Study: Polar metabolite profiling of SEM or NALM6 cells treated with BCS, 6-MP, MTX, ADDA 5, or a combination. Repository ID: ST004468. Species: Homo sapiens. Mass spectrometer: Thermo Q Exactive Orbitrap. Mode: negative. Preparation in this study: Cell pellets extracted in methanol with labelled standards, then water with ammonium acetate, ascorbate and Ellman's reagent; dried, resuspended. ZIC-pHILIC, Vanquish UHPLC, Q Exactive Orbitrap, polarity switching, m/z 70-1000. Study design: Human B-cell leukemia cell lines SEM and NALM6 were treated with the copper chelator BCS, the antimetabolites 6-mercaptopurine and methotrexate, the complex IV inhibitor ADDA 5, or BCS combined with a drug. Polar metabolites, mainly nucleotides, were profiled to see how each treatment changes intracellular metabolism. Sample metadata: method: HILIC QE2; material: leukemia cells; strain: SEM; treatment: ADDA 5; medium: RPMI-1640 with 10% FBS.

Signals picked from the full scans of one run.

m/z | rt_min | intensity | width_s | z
141.986 | 6.05 | 2.7e5 | 4 | -
242.005 | 6.05 | 2.3e5 | 4 | -
196.041 | 6.05 | 2.2e5 | 6 | -
155.977 | 6.05 | 2.1e5 | 6 | -
395.175 | 6.07 | 3.0e6 | 2 | 1
245.016 | 6.07 | 2.9e6 | 3 | 1
379.979 | 6.07 | 2.7e6 | 3 | -
335.017 | 6.07 | 2.5e6 | 3 | 1
367.007 | 6.07 | 2.4e6 | 3 | 1
380.986 | 6.07 | 2.4e6 | 4 | 1
321.985 | 6.07 | 2.3e6 | 4 | -
426.938 | 6.07 | 2.2e6 | 3 | 1
390.038 | 6.07 | 2.0e6 | 3 | -
277.995 | 6.07 | 1.9e6 | 4 | -
398.956 | 6.07 | 1.8e6 | 3 | -
625.951 | 6.07 | 1.7e6 | 3 | 1
278.983 | 6.07 | 1.5e6 | 2 | -
436.045 | 6.07 | 1.2e6 | 3 | 1
394.751 | 6.07 | 1.1e6 | 5 | -
593.982 | 6.07 | 1.1e6 | 6 | -
396.934 | 6.07 | 8.4e5 | 6 | -
373.022 | 6.07 | 8.0e5 | 5 | -
378.970 | 6.07 | 7.8e5 | 3 | -
382.967 | 6.07 | 7.8e5 | 3 | -
416.947 | 6.07 | 5.5e5 | 3 | -
246.024 | 6.07 | 5.3e5 | 3 | -
425.005 | 6.07 | 5.3e5 | 3 | -
245.031 | 6.07 | 4.8e5 | 4 | -
364.062 | 6.07 | 4.6e5 | 4 | -
294.993 | 6.07 | 4.6e5 | 4 | -
310.977 | 6.07 | 4.5e5 | 4 | -
286.920 | 6.07 | 3.3e5 | 5 | -
366.987 | 6.07 | 3.3e5 | 3 | -
443.095 | 6.07 | 3.2e5 | 8 | -
339.084 | 6.07 | 2.9e5 | 4 | -
316.040 | 6.07 | 2.4e5 | 6 | -
348.997 | 6.07 | 2.2e5 | 6 | -
272.002 | 6.08 | 2.3e6 | 3 | -
167.006 | 6.08 | 1.7e6 | 10 | -
233.031 | 6.08 | 1.1e6 | 5 | -
184.962 | 6.08 | 5.2e5 | 6 | -
165.998 | 6.08 | 5.0e5 | 6 | -
153.991 | 6.08 | 3.4e5 | 6 | -
321.001 | 6.08 | 3.4e5 | 4 | -
127.005 | 6.08 | 2.4e5 | 6 | -
261.212 | 6.10 | 6.5e5 | 6 | -
255.233 | 6.10 | 5.0e5 | 12 | -
232.987 | 6.13 | 4.2e5 | 4 | -
395.022 | 6.13 | 4.2e5 | 4 | -
229.084 | 6.13 | 3.0e5 | 4 | -
258.012 | 6.13 | 3.0e5 | 4 | -
258.023 | 6.13 | 2.8e5 | 6 | -
395.046 | 6.13 | 2.6e5 | 9 | -
395.945 | 6.19 | 3.4e5 | 7 | -
277.019 | 6.19 | 2.0e5 | 11 | -
395.939 | 6.19 | 1.9e5 | 9 | -
155.994 | 6.20 | 3.6e6 | 9 | -
409.043 | 6.20 | 2.2e6 | 3 | -
793.941 | 6.20 | 2.1e6 | 4 | -
277.944 | 6.20 | 1.7e6 | 3 | -
217.987 | 6.20 | 1.4e6 | 4 | -
168.985 | 6.20 | 1.1e6 | 9 | -
98.743 | 6.20 | 9.5e5 | 4 | -
154.964 | 6.20 | 9.5e5 | 4 | -
167.006 | 6.20 | 8.0e5 | 9 | -
108.005 | 6.20 | 7.2e5 | 4 | -
183.988 | 6.20 | 5.8e5 | 9 | -
408.046 | 6.20 | 5.5e5 | 3 | -
152.986 | 6.20 | 5.3e5 | 3 | -
776.962 | 6.20 | 5.3e5 | 4 | -
212.057 | 6.20 | 5.2e5 | 4 | -
336.020 | 6.20 | 4.2e5 | 3 | -
135.946 | 6.20 | 4.1e5 | 12 | -
171.989 | 6.20 | 4.1e5 | 9 | -
246.024 | 6.20 | 4.0e5 | 3 | 1
154.004 | 6.20 | 3.7e5 | 7 | -
626.954 | 6.20 | 3.3e5 | 4 | -
123.996 | 6.20 | 3.3e5 | 7 | -
123.010 | 6.20 | 3.2e5 | 10 | -
201.022 | 6.20 | 3.1e5 | 4 | -
200.985 | 6.20 | 3.1e5 | 4 | -
167.989 | 6.20 | 2.9e5 | 4 | -
593.981 | 6.20 | 2.6e5 | 3 | -
372.958 | 6.20 | 2.5e5 | 3 | -
642.949 | 6.20 | 2.4e5 | 3 | -
121.042 | 6.20 | 2.3e5 | 10 | -
230.996 | 6.20 | 2.2e5 | 6 | -
134.037 | 6.20 | 2.2e5 | 6 | -
132.058 | 6.23 | 2.8e5 | 12 | -
233.031 | 6.25 | 3.5e6 | 3 | 1
145.015 | 6.25 | 2.0e6 | 4 | -
272.002 | 6.25 | 1.6e6 | 3 | -
226.997 | 6.25 | 1.1e6 | 3 | 1
106.997 | 6.25 | 9.1e5 | 6 | -
383.046 | 6.25 | 5.5e5 | 5 | -
193.008 | 6.25 | 5.3e5 | 7 | -
229.977 | 6.25 | 2.3e5 | 3 | -
94.996 | 6.25 | 2.2e5 | 7 | -
233.982 | 6.27 | 1.8e6 | 4 | 1
151.982 | 6.27 | 1.0e6 | 9 | -
165.042 | 6.27 | 9.5e5 | 12 | -
175.026 | 6.27 | 8.8e5 | 10 | -
154.016 | 6.27 | 7.0e5 | 12 | -
228.979 | 6.27 | 6.3e5 | 4 | -
182.996 | 6.27 | 5.3e5 | 9 | -
127.005 | 6.27 | 3.9e5 | 12 | -
203.083 | 6.27 | 3.6e5 | 9 | -
305.970 | 6.27 | 3.3e5 | 6 | -
168.014 | 6.27 | 3.3e5 | 9 | -
165.998 | 6.27 | 2.4e5 | 9 | -
245.016 | 6.30 | 3.2e6 | 3 | 1
275.979 | 6.30 | 3.0e6 | 6 | -
232.974 | 6.30 | 2.3e6 | 4 | 1
586.993 | 6.30 | 2.0e6 | 4 | -
367.007 | 6.30 | 1.6e6 | 6 | 1
87.885 | 6.30 | 1.3e6 | 4 | -
390.038 | 6.30 | 1.3e6 | 3 | -
812.923 | 6.30 | 1.2e6 | 4 | -
379.978 | 6.30 | 1.2e6 | 3 | -
245.982 | 6.30 | 1.1e6 | 4 | 1
394.757 | 6.30 | 9.9e5 | 4 | -
124.990 | 6.30 | 9.0e5 | 6 | -
794.940 | 6.30 | 8.7e5 | 4 | -
153.992 | 6.30 | 7.0e5 | 6 | -
408.047 | 6.30 | 6.9e5 | 3 | -
255.233 | 6.30 | 6.5e5 | 6 | 1
152.986 | 6.30 | 5.6e5 | 6 | -
395.182 | 6.30 | 4.3e5 | 4 | -
277.975 | 6.30 | 3.7e5 | 4 | -
192.031 | 6.30 | 3.6e5 | 10 | -
123.058 | 6.30 | 3.2e5 | 12 | -
246.006 | 6.30 | 3.2e5 | 6 | -
364.062 | 6.30 | 3.2e5 | 4 | -
226.009 | 6.30 | 3.0e5 | 3 | -
171.029 | 6.30 | 2.9e5 | 6 | -
153.947 | 6.30 | 2.8e5 | 6 | -
202.988 | 6.30 | 2.7e5 | 4 | -
139.987 | 6.30 | 2.7e5 | 9 | -
157.124 | 6.30 | 2.6e5 | 7 | -
156.002 | 6.30 | 2.4e5 | 7 | -
161.037 | 6.30 | 2.3e5 | 12 | -
226.019 | 6.30 | 2.1e5 | 4 | -
133.042 | 6.30 | 2.0e5 | 4 | -
409.044 | 6.32 | 3.0e6 | 3 | -
335.017 | 6.32 | 2.9e6 | 4 | 1
245.972 | 6.32 | 2.4e6 | 4 | 1
274.000 | 6.32 | 2.2e6 | 3 | -
277.944 | 6.32 | 2.1e6 | 2 | 1
261.981 | 6.32 | 2.0e6 | 6 | -
426.938 | 6.32 | 2.0e6 | 4 | -
242.982 | 6.32 | 1.3e6 | 6 | 1
347.026 | 6.32 | 1.3e6 | 7 | -
625.951 | 6.32 | 1.2e6 | 4 | 1
641.946 | 6.32 | 1.1e6 | 3 | 1
395.171 | 6.32 | 9.9e5 | 4 | -
492.932 | 6.32 | 9.0e5 | 4 | -
410.960 | 6.32 | 7.6e5 | 2 | -
394.763 | 6.32 | 7.2e5 | 13 | -
321.001 | 6.32 | 4.8e5 | 3 | -
416.947 | 6.32 | 4.1e5 | 3 | -
261.213 | 6.32 | 3.8e5 | 12 | -
365.975 | 6.32 | 3.1e5 | 3 | -
261.966 | 6.32 | 2.7e5 | 6 | -
428.933 | 6.32 | 2.6e5 | 6 | -
280.058 | 6.32 | 2.6e5 | 6 | -
241.021 | 6.32 | 2.3e5 | 3 | -
347.026 | 6.37 | 1.2e6 | 7 | -
395.173 | 6.37 | 9.0e5 | 3 | -
394.750 | 6.37 | 4.0e5 | 10 | -
85.030 | 6.37 | 2.8e6 | 7 | -
190.037 | 6.37 | 2.2e6 | 6 | -
350.976 | 6.37 | 2.1e6 | 3 | -
145.016 | 6.37 | 2.0e6 | 9 | -
87.009 | 6.37 | 1.9e6 | 7 | -
83.014 | 6.37 | 1.8e6 | 6 | -
102.020 | 6.37 | 1.7e6 | 4 | -
226.997 | 6.37 | 1.4e6 | 4 | -
272.002 | 6.37 | 1.2e6 | 3 | -
101.025 | 6.37 | 1.1e6 | 7 | -
383.047 | 6.37 | 8.6e5 | 4 | -
228.994 | 6.37 | 4.2e5 | 4 | -
364.052 | 6.37 | 2.8e5 | 10 | -
245.972 | 6.42 | 2.2e6 | 6 | -
277.944 | 6.42 | 1.2e6 | 6 | -
641.946 | 6.42 | 9.7e5 | 4 | -
410.960 | 6.42 | 6.3e5 | 6 | -
443.095 | 6.42 | 3.9e5 | 7 | -
261.967 | 6.42 | 3.7e5 | 6 | -
426.956 | 6.42 | 3.5e5 | 6 | -
348.029 | 6.42 | 2.0e5 | 15 | -
233.031 | 6.42 | 3.1e6 | 3 | 1
272.002 | 6.42 | 2.1e6 | 3 | -
109.042 | 6.42 | 1.5e6 | 9 | -
426.938 | 6.42 | 1.3e6 | 6 | 1
98.025 | 6.42 | 7.3e5 | 7 | -
425.005 | 6.42 | 2.8e5 | 6 | -
365.975 | 6.42 | 2.0e5 | 4 | -
555.021 | 6.44 | 3.3e6 | 4 | 1
390.038 | 6.44 | 2.6e6 | 4 | -
380.986 | 6.44 | 2.5e6 | 7 | 1
